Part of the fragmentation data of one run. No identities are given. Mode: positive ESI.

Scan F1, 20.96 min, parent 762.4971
67.0558 (4), 90.9764 (10), 101.0697 (6), 124.9382 (35), 142.9484 (7), 167.9801 (19), 179.0004 (4), 182.9795 (5), 184.0726 (5), 216.9336 (5), 226.9525 (6), 506.2556 (5), 601.5280 (4), 762.4966 (100)

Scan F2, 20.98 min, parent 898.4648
124.9369 (11), 167.9799 (17), 185.9925 (17), 226.9501 (7), 327.2282 (8), 415.2228 (6), 480.2473 (7), 556.8585 (6), 719.4605 (7), 762.4969 (100), 763.5015 (32), 764.5059 (7), 830.4743 (9), 898.4695 (10)

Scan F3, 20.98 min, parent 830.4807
90.9766 (13), 101.0590 (5), 123.0430 (5), 124.9380 (35), 145.9941 (4), 156.9544 (4), 158.9628 (6), 167.9794 (13), 182.9817 (5), 226.0255 (6), 226.9530 (17), 762.4955 (100), 763.4955 (63), 764.4984 (17)

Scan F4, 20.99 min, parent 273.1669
59.0603 (12), 119.0375 (6), 125.0664 (12), 159.0668 (5), 273.1680 (100)

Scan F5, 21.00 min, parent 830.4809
57.0695 (6), 62.9810 (5), 90.9774 (13), 91.9790 (6), 124.9372 (34), 133.0611 (7), 167.9801 (19), 200.9540 (5), 226.9512 (9), 333.0934 (5), 463.2193 (7), 762.4954 (100), 763.4990 (47), 764.5045 (14)

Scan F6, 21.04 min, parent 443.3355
81.0679 (12), 133.0861 (7), 156.9548 (5), 177.0731 (4), 189.1068 (8), 198.1522 (12), 213.1467 (7), 220.1127 (10), 238.9579 (9), 260.2372 (8), 288.2629 (4), 443.3348 (100)

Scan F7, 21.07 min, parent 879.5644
57.0693 (10), 90.9764 (22), 124.9400 (11), 139.0250 (11), 142.9473 (13), 162.9388 (10), 164.0092 (10), 176.0676 (13), 198.9777 (13), 234.0853 (10), 580.8200 (11), 740.5199 (16), 762.4955 (12), 879.5640 (100)

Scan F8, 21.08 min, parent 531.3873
132.0861 (8), 135.0009 (7), 156.0804 (6), 172.9277 (8), 186.0887 (8), 190.9280 (10), 221.0807 (8), 226.9497 (8), 240.9175 (7), 264.1799 (8), 347.2595 (6), 498.4231 (7), 529.4089 (21), 531.3861 (100)

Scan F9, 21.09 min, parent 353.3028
61.0096 (18), 80.9478 (30), 81.0183 (100), 90.9768 (37), 94.0265 (32), 108.0435 (10), 122.0581 (11), 136.0744 (11), 150.0898 (15), 158.9663 (8), 165.1134 (27), 194.1152 (75), 216.9226 (9), 353.3027 (96)

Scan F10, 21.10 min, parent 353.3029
61.0103 (12), 80.9477 (11), 81.0180 (46), 94.0259 (9), 101.0435 (3), 108.0416 (4), 113.0791 (6), 122.0572 (4), 150.0881 (6), 165.1127 (9), 192.1000 (3), 194.1150 (16), 210.1109 (4), 353.3026 (100)

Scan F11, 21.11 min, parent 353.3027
61.0103 (6), 80.9478 (5), 81.0185 (31), 90.9769 (4), 94.0271 (6), 101.0420 (4), 108.0415 (4), 122.0573 (4), 150.0899 (3), 165.1125 (6), 166.1181 (2), 194.1155 (22), 195.1185 (2), 353.3036 (100)

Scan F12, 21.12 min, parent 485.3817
93.0702 (5), 123.0380 (5), 146.0954 (5), 150.0877 (5), 156.9556 (13), 157.1006 (5), 178.1144 (6), 213.0145 (5), 214.9190 (5), 224.9410 (8), 232.2018 (6), 291.9843 (5), 445.3521 (5), 485.3798 (100)

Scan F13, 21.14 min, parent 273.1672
128.1056 (10), 130.0676 (12), 135.0574 (6), 158.0601 (10), 159.0707 (8), 172.0760 (13), 173.0777 (9), 175.0573 (7), 207.0993 (12), 238.1161 (10), 257.2065 (8), 273.1692 (100)

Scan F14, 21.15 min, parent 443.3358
86.0955 (5), 90.9749 (6), 103.0151 (7), 114.0903 (8), 116.0613 (7), 149.0258 (5), 158.9645 (12), 160.1127 (7), 172.9292 (5), 173.0798 (6), 189.1045 (6), 238.9558 (5), 240.9123 (5), 443.3341 (100)

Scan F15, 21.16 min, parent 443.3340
83.0103 (12), 85.1007 (9), 95.0859 (13), 97.1027 (14), 135.1047 (11), 158.9626 (10), 165.0927 (9), 166.0869 (14), 172.9270 (8), 186.0906 (9), 213.0847 (10), 355.1151 (9), 441.3197 (10), 443.3326 (100)

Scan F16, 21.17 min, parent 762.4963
124.9382 (24), 142.9477 (5), 167.9811 (15), 182.9777 (3), 184.0722 (4), 185.9922 (7), 208.8913 (3), 218.9203 (2), 226.0218 (5), 226.9517 (5), 463.2162 (4), 480.2452 (4), 575.5005 (3), 762.4975 (100)

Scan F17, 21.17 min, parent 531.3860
132.9853 (6), 151.0841 (8), 226.9522 (7), 258.9314 (5), 259.1532 (6), 307.2298 (4), 330.2117 (6), 494.2122 (4), 496.3263 (7), 514.4163 (6), 514.4688 (4), 516.4543 (5), 529.4011 (6), 531.3872 (100)

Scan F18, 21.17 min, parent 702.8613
73.0477 (9), 87.0446 (9), 89.0586 (19), 90.9771 (52), 129.0711 (9), 133.0874 (13), 135.0006 (9), 156.9545 (11), 163.0726 (11), 177.1136 (15), 226.9526 (100), 280.2068 (9), 292.9280 (10), 362.9263 (21)

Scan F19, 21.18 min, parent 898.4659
90.9763 (12), 123.0375 (6), 123.1214 (6), 124.9385 (32), 167.9795 (13), 176.9913 (9), 182.9753 (6), 226.9511 (5), 430.9359 (7), 463.2158 (9), 762.4984 (100), 763.4991 (49), 764.5006 (18), 896.5549 (15)

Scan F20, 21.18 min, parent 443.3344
132.0470 (5), 133.0903 (6), 141.0705 (3), 156.9553 (3), 170.9688 (6), 184.9888 (5), 188.1041 (7), 286.1216 (5), 299.1499 (9), 328.1804 (5), 428.3341 (5), 441.3588 (4), 441.3983 (4), 443.3346 (100)

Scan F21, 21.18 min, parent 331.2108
84.9650 (11), 89.0592 (10), 90.9765 (10), 98.9852 (12), 119.0889 (13), 147.0029 (13), 171.1040 (12), 184.1102 (10), 211.0901 (10), 285.1393 (7), 289.1573 (11), 299.1546 (16), 315.1848 (8), 331.2098 (100)

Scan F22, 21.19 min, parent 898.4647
82.9439 (5), 90.9768 (13), 124.9372 (39), 156.9550 (8), 167.9806 (9), 182.9792 (7), 226.0226 (5), 327.2249 (6), 762.4948 (100), 763.4990 (48), 764.5031 (14), 765.5048 (6), 896.4543 (12), 896.5497 (11)

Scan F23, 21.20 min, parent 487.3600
59.0614 (10), 80.9473 (12), 81.0185 (9), 90.9786 (9), 103.0166 (11), 122.0628 (9), 144.0802 (9), 158.9627 (8), 165.1128 (12), 188.1379 (7), 216.9238 (11), 226.9509 (17), 485.3823 (8), 487.3591 (100)

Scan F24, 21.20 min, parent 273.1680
79.0547 (18), 91.0510 (14), 93.0702 (16), 95.0488 (12), 130.0661 (9), 132.0807 (12), 146.0637 (16), 147.0693 (18), 159.0694 (15), 172.0759 (14), 198.1257 (9), 227.1635 (18), 230.1448 (12), 273.1668 (100)

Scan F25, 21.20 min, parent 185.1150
51.0221 (53), 52.0185 (66), 55.0533 (70), 61.0090 (73), 63.0220 (86), 64.0247 (69), 68.0488 (63), 89.0373 (90), 90.0337 (51), 95.0462 (61), 105.0344 (54), 120.0453 (93), 130.0395 (100), 145.0380 (79)

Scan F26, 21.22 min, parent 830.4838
124.9374 (30), 129.0743 (6), 142.9501 (5), 167.9794 (21), 174.1273 (6), 176.9917 (9), 185.9908 (7), 226.0177 (6), 235.1341 (5), 303.1430 (5), 437.2102 (6), 762.4998 (100), 763.5016 (38), 764.5057 (13)

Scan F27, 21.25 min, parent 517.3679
102.0743 (6), 111.0828 (9), 116.1067 (8), 133.0647 (6), 143.0618 (9), 181.1045 (6), 182.0958 (8), 189.1018 (8), 193.0730 (8), 202.1342 (6), 249.1536 (11), 377.2903 (6), 471.2307 (8), 517.3683 (100)

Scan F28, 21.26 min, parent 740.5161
57.0697 (4), 69.0690 (4), 71.0854 (3), 95.0857 (4), 120.9662 (29), 164.0085 (100), 195.0023 (3), 577.5197 (8), 578.5203 (6), 599.5007 (13), 600.5027 (7), 697.4758 (21), 698.4767 (9), 740.5148 (28)

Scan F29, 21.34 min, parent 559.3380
59.0603 (13), 81.0230 (10), 90.9777 (10), 131.0781 (12), 134.0876 (10), 158.9624 (7), 173.1085 (7), 174.1271 (9), 180.9617 (8), 184.1118 (10), 224.1623 (8), 226.9512 (8), 367.1530 (8), 559.3403 (100)

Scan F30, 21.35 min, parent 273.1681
93.0597 (9), 101.0712 (10), 126.9680 (12), 129.0551 (10), 159.0706 (14), 160.1293 (7), 167.1091 (6), 172.0749 (12), 177.0888 (11), 188.0670 (9), 229.0731 (6), 273.1668 (100)

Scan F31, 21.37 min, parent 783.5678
57.0679 (4), 90.9762 (13), 144.0985 (6), 158.9618 (6), 162.0494 (4), 189.0144 (4), 195.0031 (5), 244.8894 (5), 393.2968 (100), 394.2998 (35), 413.2673 (54), 414.2674 (20), 445.2367 (4), 781.4730 (5)

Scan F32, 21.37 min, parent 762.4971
80.9476 (4), 90.9775 (6), 101.0719 (3), 124.9372 (29), 142.9492 (4), 156.9593 (2), 167.9798 (15), 176.9912 (3), 185.9923 (5), 226.9519 (4), 362.9286 (3), 394.3000 (3), 415.2238 (4), 762.4961 (100)

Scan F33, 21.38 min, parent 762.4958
80.9472 (4), 90.9771 (6), 124.9373 (32), 167.9801 (9), 168.9866 (3), 185.9906 (5), 198.9776 (4), 216.9249 (3), 218.9189 (7), 224.9397 (3), 226.9494 (14), 352.8948 (3), 393.2993 (4), 762.4976 (100)

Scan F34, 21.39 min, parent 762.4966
71.0840 (3), 80.9469 (5), 90.9780 (5), 124.9375 (28), 142.9462 (7), 158.9668 (6), 167.9790 (13), 182.9800 (5), 226.0219 (3), 226.9509 (5), 441.2390 (5), 480.2466 (4), 497.1815 (3), 762.4948 (100)

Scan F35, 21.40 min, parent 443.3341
90.9817 (11), 171.0924 (9), 198.1297 (14), 204.0857 (16), 210.1254 (6), 229.1720 (8), 238.9559 (10), 240.9168 (5), 307.8954 (6), 328.2296 (5), 370.2137 (9), 441.3696 (6), 443.3342 (100)

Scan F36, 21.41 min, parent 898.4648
90.9765 (15), 124.9381 (39), 142.9494 (12), 158.9466 (6), 167.9780 (12), 176.9933 (7), 218.9209 (9), 226.0192 (8), 415.2209 (7), 437.2069 (10), 762.4971 (100), 763.5046 (43), 764.5013 (11), 896.5638 (17)

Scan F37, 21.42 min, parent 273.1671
71.0479 (8), 130.0640 (6), 133.0523 (8), 149.0697 (7), 160.0673 (9), 169.0154 (6), 172.0777 (8), 181.0884 (7), 185.0788 (7), 188.0704 (15), 202.0847 (5), 256.1114 (5), 273.1688 (100)

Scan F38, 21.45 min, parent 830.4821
90.9762 (5), 101.0702 (11), 124.9379 (38), 156.9534 (6), 158.0945 (5), 158.9638 (9), 167.9813 (14), 168.9890 (5), 226.0197 (5), 352.8983 (5), 762.4990 (100), 763.4984 (52), 764.5026 (15), 828.5698 (5)

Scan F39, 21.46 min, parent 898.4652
174.1312 (6), 185.9899 (13), 226.9504 (15), 327.2257 (7), 415.2224 (18), 480.2461 (12), 702.8608 (7), 762.4970 (100), 763.4984 (42), 764.4996 (7), 830.4783 (27), 831.4842 (9), 896.5588 (7), 898.4666 (24)

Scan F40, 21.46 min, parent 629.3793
59.0470 (6), 73.0462 (9), 89.0655 (10), 91.0520 (7), 144.9356 (6), 162.1152 (5), 198.1277 (9), 242.8482 (8), 244.2170 (6), 252.1651 (7), 299.1173 (6), 320.1507 (7), 627.5676 (13), 629.3806 (100)

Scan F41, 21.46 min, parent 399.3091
90.9804 (8), 96.9903 (11), 105.0708 (9), 123.0830 (9), 165.1123 (12), 175.1400 (8), 194.1117 (10), 198.1191 (10), 202.1626 (7), 228.0863 (12), 288.1406 (8), 370.3492 (10), 383.1791 (8), 399.3107 (100)

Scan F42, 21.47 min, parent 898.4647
90.9763 (48), 124.9385 (40), 134.9456 (7), 142.9491 (8), 156.9554 (17), 167.9794 (42), 226.9503 (8), 420.8831 (9), 437.2026 (8), 556.8568 (11), 762.4970 (100), 763.5007 (71), 764.5065 (12), 896.5646 (23)

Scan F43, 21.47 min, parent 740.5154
55.0536 (3), 57.0693 (4), 83.0851 (4), 95.0850 (5), 120.9661 (29), 145.9973 (4), 164.0087 (100), 577.5195 (9), 578.5220 (3), 599.4996 (12), 600.5028 (6), 697.4747 (20), 698.4778 (7), 740.5153 (26)

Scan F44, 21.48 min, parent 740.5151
57.0692 (5), 71.0850 (5), 81.0695 (3), 83.0849 (4), 95.0855 (4), 120.9661 (37), 145.9976 (3), 164.0088 (100), 577.5190 (12), 599.5012 (14), 600.5032 (5), 697.4753 (24), 698.4796 (7), 740.5170 (33)

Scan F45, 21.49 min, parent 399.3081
81.0182 (13), 101.0766 (5), 123.0444 (5), 156.9549 (7), 165.1103 (5), 172.0771 (5), 172.1206 (5), 185.1344 (4), 199.1322 (5), 209.0998 (10), 217.0467 (5), 217.1025 (5), 384.2195 (5), 399.3078 (100)

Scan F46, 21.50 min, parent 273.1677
62.9819 (12), 68.0162 (12), 130.0659 (9), 141.0353 (12), 158.1003 (11), 172.0736 (15), 174.1271 (11), 179.0697 (10), 185.0408 (9), 188.0711 (10), 196.1028 (8), 229.0741 (9), 237.1379 (8), 273.1687 (100)

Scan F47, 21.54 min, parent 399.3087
73.0262 (13), 81.0173 (11), 94.0271 (11), 95.0337 (11), 101.0700 (8), 166.1238 (5), 183.1754 (9), 210.1088 (13), 217.1086 (6), 270.2212 (7), 312.3000 (6), 342.6752 (13), 369.2243 (9), 399.3081 (100)

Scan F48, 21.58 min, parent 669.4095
90.9759 (7), 109.1030 (6), 200.1379 (5), 243.9361 (5), 315.2649 (6), 329.1807 (6), 341.0229 (6), 380.1876 (5), 395.1785 (5), 412.3740 (6), 667.4140 (10), 667.4943 (8), 667.6884 (6), 669.4083 (100)

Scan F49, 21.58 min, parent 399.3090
81.0186 (24), 122.0597 (5), 150.0893 (5), 153.0681 (8), 164.1070 (6), 168.0682 (5), 177.0526 (6), 210.1094 (10), 217.1024 (4), 291.0876 (9), 311.2894 (9), 355.2182 (8), 367.1562 (9), 399.3075 (100)

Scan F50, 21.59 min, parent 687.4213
81.0312 (10), 90.0620 (7), 90.9774 (8), 177.1157 (8), 218.1886 (9), 291.1588 (8), 301.1546 (8), 340.1925 (8), 464.3287 (9), 547.4630 (7), 588.3378 (9), 685.3901 (8), 685.4814 (12), 687.4193 (100)

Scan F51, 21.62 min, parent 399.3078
57.0695 (13), 60.0431 (11), 81.0179 (9), 104.9923 (11), 158.0982 (8), 158.9644 (10), 164.1068 (9), 173.1193 (9), 180.0774 (9), 190.0566 (13), 203.0752 (10), 226.9566 (9), 236.1203 (10), 399.3082 (100)

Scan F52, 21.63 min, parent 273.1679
110.0957 (7), 120.0467 (9), 130.0681 (11), 146.0581 (8), 172.0757 (9), 186.0906 (8), 215.1239 (7), 229.1288 (5), 273.1687 (100)

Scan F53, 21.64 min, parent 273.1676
80.9481 (8), 82.9430 (9), 105.0453 (5), 105.0692 (7), 107.0840 (8), 140.9609 (6), 146.0588 (13), 147.0696 (6), 159.0657 (8), 172.0759 (19), 173.0745 (7), 175.0644 (15), 220.0910 (8), 273.1673 (100)

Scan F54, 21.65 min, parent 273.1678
80.9471 (8), 83.0870 (10), 89.0371 (15), 123.0799 (13), 130.0629 (12), 146.0616 (13), 146.0963 (6), 156.9549 (8), 159.0677 (28), 172.0756 (15), 173.0819 (9), 175.0593 (10), 186.0560 (8), 273.1673 (100)

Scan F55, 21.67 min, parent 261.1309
104.0491 (10), 120.0437 (10), 125.0590 (13), 129.0564 (30), 132.0420 (14), 146.0599 (100), 148.0634 (21), 148.0761 (14), 160.0413 (13), 175.0644 (39), 261.1335 (75)

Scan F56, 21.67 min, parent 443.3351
73.0459 (7), 100.9169 (5), 145.0976 (9), 171.0145 (4), 172.9296 (7), 174.0172 (4), 260.2247 (4), 261.1254 (4), 350.2831 (5), 385.3632 (3), 403.3035 (3), 441.2669 (3), 441.3568 (4), 443.3350 (100)

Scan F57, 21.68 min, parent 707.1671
78.0418 (4), 80.9467 (7), 89.0600 (7), 92.9808 (4), 96.9209 (3), 101.0701 (4), 147.0751 (6), 162.9443 (4), 207.0378 (4), 225.0597 (4), 232.8950 (5), 246.8967 (4), 704.6152 (4), 707.1666 (100)

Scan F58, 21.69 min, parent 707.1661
59.0599 (6), 73.0455 (4), 82.9515 (3), 90.9761 (7), 107.9666 (3), 188.1429 (3), 208.0364 (7), 226.9508 (6), 240.9198 (3), 298.1423 (3), 308.8865 (4), 366.8652 (3), 639.3348 (3), 707.1661 (100)

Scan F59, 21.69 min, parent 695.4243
90.9758 (6), 101.0712 (5), 112.1140 (3), 121.1035 (2), 158.9631 (4), 176.0677 (2), 216.1283 (3), 218.9197 (3), 226.9531 (4), 235.1143 (2), 426.4071 (2), 613.3824 (3), 693.4772 (4), 695.4254 (100)

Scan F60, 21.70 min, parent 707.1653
83.0877 (4), 90.9762 (4), 104.9954 (3), 158.9632 (4), 162.0505 (4), 164.1034 (3), 174.9384 (4), 199.0796 (3), 199.1302 (3), 266.8741 (3), 268.9957 (6), 369.0923 (3), 687.5028 (3), 707.1662 (100)

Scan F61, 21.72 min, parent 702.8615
73.0465 (48), 90.9767 (100), 92.9823 (12), 149.0451 (16), 158.9650 (25), 207.0343 (20), 226.9530 (63), 281.0505 (12), 294.9389 (20), 341.0200 (12), 355.0692 (15), 362.9258 (41), 371.1006 (14), 430.9148 (15)

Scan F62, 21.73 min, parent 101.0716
46.0640 (4), 55.0556 (5), 56.0475 (3), 59.0348 (1), 59.0598 (100), 60.0435 (2), 60.0630 (4), 74.0957 (17)

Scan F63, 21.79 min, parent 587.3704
90.9748 (6), 101.0718 (7), 129.9908 (7), 136.0072 (8), 140.9646 (6), 209.1249 (6), 211.1473 (7), 224.9420 (7), 226.9512 (8), 260.1707 (6), 278.1895 (12), 333.2253 (6), 427.3152 (6), 587.3705 (100)

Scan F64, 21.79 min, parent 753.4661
90.9768 (14), 112.1141 (5), 154.0614 (6), 179.9812 (6), 216.9223 (4), 226.9504 (10), 235.1050 (5), 373.1646 (5), 639.2982 (5), 683.9244 (5), 706.4047 (6), 733.1107 (6), 751.5108 (13), 753.4666 (100)

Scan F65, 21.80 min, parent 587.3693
59.0610 (5), 90.9779 (4), 97.1012 (5), 121.1020 (4), 224.1446 (6), 226.9491 (4), 226.9704 (5), 228.1739 (4), 269.1862 (4), 290.1926 (4), 310.8368 (4), 377.2090 (4), 585.5057 (4), 587.3687 (100)

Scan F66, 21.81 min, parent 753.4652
95.0871 (4), 96.9221 (4), 98.0942 (4), 156.9554 (4), 175.0318 (4), 179.9804 (5), 189.1002 (4), 197.0781 (8), 218.1262 (4), 312.0623 (4), 751.4425 (10), 751.5187 (5), 751.6911 (5), 753.4669 (100)

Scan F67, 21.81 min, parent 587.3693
46.0662 (5), 59.0590 (3), 128.0490 (3), 135.0808 (4), 256.2078 (3), 258.0799 (3), 263.9513 (3), 266.0968 (3), 370.2488 (3), 383.1675 (4), 451.3222 (3), 471.3793 (3), 585.4263 (4), 587.3696 (100)

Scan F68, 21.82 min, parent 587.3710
87.0431 (2), 90.9747 (2), 96.9223 (2), 118.0673 (2), 187.1374 (1), 226.9563 (2), 235.1289 (2), 252.9713 (1), 254.1994 (2), 293.1360 (2), 307.2279 (2), 359.9921 (2), 421.2281 (2), 587.3702 (100)

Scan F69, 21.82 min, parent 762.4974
82.9454 (4), 90.9770 (16), 101.0710 (4), 108.0865 (4), 124.9374 (26), 156.9558 (4), 158.9652 (4), 167.9787 (18), 200.9542 (3), 218.9190 (3), 226.9523 (12), 289.1419 (4), 400.1977 (4), 762.4966 (100)

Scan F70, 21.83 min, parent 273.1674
80.9482 (12), 82.9442 (11), 91.0545 (24), 92.0627 (12), 123.1199 (10), 135.0009 (14), 159.0690 (17), 273.1687 (100)

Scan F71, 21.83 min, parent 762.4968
57.0717 (3), 86.0995 (3), 90.9774 (13), 120.9691 (3), 124.9378 (29), 142.9479 (4), 167.9803 (17), 170.9673 (3), 216.9214 (5), 218.9197 (5), 226.9505 (14), 255.2169 (3), 422.8848 (4), 762.4963 (100)

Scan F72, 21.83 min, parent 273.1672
80.9481 (6), 137.0976 (5), 144.0424 (9), 146.0632 (7), 159.0688 (6), 172.0739 (9), 174.0495 (4), 175.0637 (7), 186.0563 (7), 230.1428 (5), 273.1683 (100)

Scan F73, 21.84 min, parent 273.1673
77.0371 (15), 80.9495 (13), 130.0666 (13), 144.0800 (12), 145.0255 (11), 159.0658 (35), 172.0772 (25), 227.0292 (8), 238.1841 (7), 273.1702 (100)

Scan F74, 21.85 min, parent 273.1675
90.9774 (9), 107.0614 (6), 120.0440 (6), 147.0748 (8), 156.0943 (7), 158.0585 (6), 159.0706 (6), 160.0665 (5), 172.0768 (9), 188.0721 (6), 204.0607 (9), 273.1671 (100)

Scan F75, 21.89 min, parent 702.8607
90.9763 (86), 140.0863 (4), 156.9561 (8), 170.9676 (5), 174.1274 (4), 212.1474 (5), 224.9429 (11), 226.9514 (100), 292.9319 (13), 362.9251 (14), 430.9129 (5), 510.3194 (4), 670.3699 (4), 701.1507 (4)

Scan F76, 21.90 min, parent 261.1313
115.0487 (12), 116.0476 (13), 120.0800 (9), 128.0472 (12), 146.0606 (72), 147.0583 (12), 147.0696 (11), 148.0707 (10), 148.1442 (6), 175.0627 (45), 188.0728 (22), 261.1328 (100)

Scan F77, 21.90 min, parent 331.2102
95.0839 (13), 108.0445 (11), 123.0814 (11), 128.9547 (15), 139.0753 (13), 157.0889 (11), 167.1045 (10), 194.1137 (14), 195.0427 (12), 208.1129 (10), 274.1426 (12), 285.1393 (25), 301.1711 (11), 331.2112 (100)

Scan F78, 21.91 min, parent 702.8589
90.9764 (53), 147.0650 (7), 156.9580 (11), 158.9645 (5), 177.1118 (7), 184.9829 (4), 224.9435 (6), 226.9525 (100), 227.9541 (6), 294.9401 (14), 295.9406 (4), 545.3990 (4), 669.9348 (5), 700.6783 (6)

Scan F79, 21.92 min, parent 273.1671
80.9465 (7), 130.0663 (9), 144.0832 (6), 145.0240 (9), 159.0708 (16), 172.0754 (19), 175.0627 (10), 273.1681 (100)

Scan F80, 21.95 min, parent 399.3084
71.0862 (10), 76.0175 (8), 81.0189 (8), 94.0252 (8), 101.0694 (13), 134.0949 (7), 151.0915 (9), 154.0437 (8), 156.9542 (7), 196.1125 (8), 236.1422 (12), 240.1807 (7), 329.1702 (7), 399.3067 (100)

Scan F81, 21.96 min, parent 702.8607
79.0542 (5), 90.9777 (40), 123.0416 (5), 156.9542 (20), 158.9649 (6), 224.9440 (6), 226.9522 (100), 227.9559 (13), 292.9297 (16), 294.9386 (11), 362.9280 (11), 614.5632 (5), 700.5808 (5), 700.6683 (5)

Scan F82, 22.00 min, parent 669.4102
70.0632 (3), 101.0697 (3), 158.9654 (5), 191.0166 (3), 194.1136 (4), 226.9505 (5), 285.1158 (3), 292.9244 (3), 339.2799 (3), 561.3058 (4), 631.2934 (3), 667.5517 (4), 667.5982 (3), 669.4119 (100)

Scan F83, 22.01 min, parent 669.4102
99.1160 (3), 101.0731 (2), 146.0375 (4), 158.9504 (3), 158.9628 (9), 160.9686 (3), 172.1245 (3), 174.1298 (3), 226.9524 (6), 292.9341 (3), 304.1663 (4), 647.4040 (3), 666.7861 (3), 669.4110 (100)

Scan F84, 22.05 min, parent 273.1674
120.0438 (13), 144.0822 (11), 146.0582 (6), 159.0077 (4), 159.0686 (34), 172.0752 (12), 173.0819 (5), 173.9669 (5), 174.9881 (5), 190.1227 (17), 273.1670 (100)

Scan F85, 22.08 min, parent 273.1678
57.0336 (8), 59.0494 (6), 80.9472 (4), 93.0565 (6), 104.0475 (8), 116.0488 (9), 152.0096 (3), 159.0711 (7), 160.0693 (7), 172.0737 (7), 257.0963 (6), 273.1682 (100)

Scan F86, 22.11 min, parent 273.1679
81.0696 (10), 83.0611 (8), 93.0599 (13), 105.0470 (11), 130.0629 (7), 158.0585 (9), 159.0689 (18), 172.0763 (9), 173.0796 (5), 180.9597 (9), 273.1691 (100)

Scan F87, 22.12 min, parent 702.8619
90.9761 (53), 133.0878 (4), 156.9549 (14), 158.9654 (12), 226.9516 (100), 227.9552 (8), 228.9585 (5), 292.9302 (11), 294.9382 (6), 360.9182 (6), 362.9304 (8), 429.2941 (5), 658.3391 (4), 700.6652 (6)

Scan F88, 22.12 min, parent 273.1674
67.0553 (8), 92.0627 (7), 99.0792 (9), 120.0418 (7), 130.0670 (14), 135.0081 (4), 158.0630 (10), 159.0690 (17), 172.0765 (12), 173.0799 (5), 273.1680 (100)

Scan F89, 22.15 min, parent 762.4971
73.0463 (9), 90.9762 (37), 124.9369 (31), 142.9524 (5), 158.9648 (9), 167.9790 (8), 208.0315 (6), 213.1068 (6), 218.9168 (7), 221.0824 (7), 226.9505 (42), 383.2681 (5), 422.8868 (5), 762.4954 (100)

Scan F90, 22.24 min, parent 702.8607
73.0474 (4), 90.9765 (81), 101.0709 (7), 133.0851 (6), 156.9546 (8), 158.9644 (20), 218.9170 (5), 224.9419 (8), 226.9510 (100), 292.9299 (12), 293.9337 (4), 294.9383 (7), 430.9162 (4), 700.6684 (6)

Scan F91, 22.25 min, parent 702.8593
69.0728 (5), 89.0604 (5), 90.9765 (55), 156.9534 (10), 158.9640 (17), 226.9517 (100), 227.1640 (4), 227.9550 (5), 292.9319 (8), 294.9377 (6), 308.1481 (3), 362.9262 (16), 700.6614 (3), 700.8098 (5)

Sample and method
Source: Pseudomonas aeruginosa
MS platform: timsTOF Pro
Material: bacterial cell pellet
Extract: methanol
Medium: LB medium
Strain: isolate F2059
Method: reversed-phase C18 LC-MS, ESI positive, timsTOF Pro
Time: grown to OD600 about 2
Project: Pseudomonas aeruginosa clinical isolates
